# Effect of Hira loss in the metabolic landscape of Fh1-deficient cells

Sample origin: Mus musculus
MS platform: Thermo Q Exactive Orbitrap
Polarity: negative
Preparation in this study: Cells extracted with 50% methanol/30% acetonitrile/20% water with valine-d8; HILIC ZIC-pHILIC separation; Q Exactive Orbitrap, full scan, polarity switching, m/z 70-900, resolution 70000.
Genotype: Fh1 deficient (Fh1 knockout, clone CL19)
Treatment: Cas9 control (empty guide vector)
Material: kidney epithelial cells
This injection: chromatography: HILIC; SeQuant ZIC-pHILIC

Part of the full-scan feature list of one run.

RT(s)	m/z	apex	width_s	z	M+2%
156	122.036	1.3e5	7	-	-
156	217.072	1.2e5	5	-	-
156	170.046	1.2e5	6	-	-
156	92.026	1.1e5	20	-	-
156	127.052	8.6e4	20	-	-
158	85.029	8.7e5	7	-	-
158	123.902	6.0e5	73	-	-
158	217.120	5.9e5	8	-	-
158	136.041	2.1e5	7	-	-
158	125.025	1.3e5	29	-	-
158	125.036	1.2e5	14	-	-
158	138.056	1.2e5	10	-	-
158	245.067	1.1e5	6	-	-
159	137.036	8.8e5	5	-	-
159	192.034	7.2e5	5	-	-
159	352.157	5.8e5	5	-	-
159	156.067	4.8e5	12	-	-
159	357.048	3.7e5	3	-	-
159	191.083	1.7e5	5	-	-
159	258.146	1.7e5	8	-	-
159	107.934	1.4e5	24	-	-
159	127.898	8.1e4	15	-	-
159	420.171	7.5e4	14	-	-
160	345.127	6.2e5	3	-	-
160	167.852	1.6e5	26	-	-
160	145.014	1.3e5	9	-	-
160	379.155	1.1e5	5	-	-
160	180.813	6.9e4	16	-	-
161	150.056	5.7e5	6	-	-
161	105.936	2.4e5	48	-	-
161	162.023	2.3e5	6	-	-
161	201.089	2.3e5	7	-	-
161	103.040	1.9e5	8	-	-
161	297.110	1.6e5	5	-	-
161	194.046	1.2e5	6	-	-
161	167.054	1.0e5	23	-	-
161	94.993	7.2e4	17	-	-
162	426.287	3.2e5	15	1	-
162	125.900	1.4e5	12	-	-
162	267.092	1.0e5	6	-	-
162	126.953	8.5e4	6	-	-
163	159.030	2.5e5	89	-	-
163	172.062	9.1e4	51	-	-
165	204.067	3.1e5	7	-	-
165	118.051	1.7e5	24	-	-
165	282.098	8.9e4	8	-	-
165	503.208	7.1e4	37	-	-
166	255.089	1.7e5	11	-	-
166	343.064	1.7e5	11	-	-
166	154.948	1.3e5	13	-	-
166	244.131	9.2e4	17	-	-
166	166.047	7.9e4	34	-	-
167	172.958	7.0e5	40	-	-
167	80.965	3.0e5	44	-	-
167	222.765	8.5e4	16	-	-
168	160.062	7.4e5	8	1	-
168	178.816	1.4e5	50	-	-
168	110.072	1.0e5	23	-	-
168	173.958	8.7e4	29	-	-
169	252.088	2.5e5	9	-	-
169	186.041	1.2e5	8	-	-
169	166.062	8.8e4	13	-	-
169	128.942	8.7e4	6	-	-
169	171.848	7.7e4	36	-	-
170	88.040	2.6e5	6	-	-
170	125.900	1.4e5	16	-	-
170	236.060	9.4e4	7	-	-
170	213.013	9.0e4	12	-	-
170	402.194	7.1e4	10	-	-
172	167.054	8.5e4	10	-	-
172	98.967	8.2e4	42	-	-
172	79.956	7.8e4	8	-	-
173	179.035	8.3e5	9	1	-
173	111.020	5.3e5	8	-	-
173	400.055	2.0e5	10	-	-
173	358.119	1.4e5	10	-	-
173	456.237	1.1e5	9	-	-
173	318.029	1.1e5	8	-	-
173	321.081	9.5e4	9	-	-
174	106.041	3.8e5	5	-	-
174	429.192	2.1e5	9	-	-
174	146.083	1.8e5	9	-	-
174	457.221	1.3e5	10	-	-
174	445.202	1.3e5	8	-	-
174	254.081	9.4e4	10	-	-
175	103.999	8.8e5	21	-	-
175	392.070	8.4e5	12	1	-
175	298.030	5.2e5	9	1	88
175	322.078	4.3e5	9	-	-
175	132.013	2.0e5	8	-	-
175	219.102	1.2e5	8	-	-
175	356.103	8.7e4	12	-	-
176	347.147	9.1e5	10	1	-
176	154.037	4.1e5	45	-	-
176	88.040	2.8e5	8	-	-
176	80.965	2.8e5	10	-	-
176	107.050	1.9e5	15	-	-
177	277.018	2.6e5	5	-	-
177	80.012	9.1e4	24	-	-
177	185.013	8.2e4	6	-	-
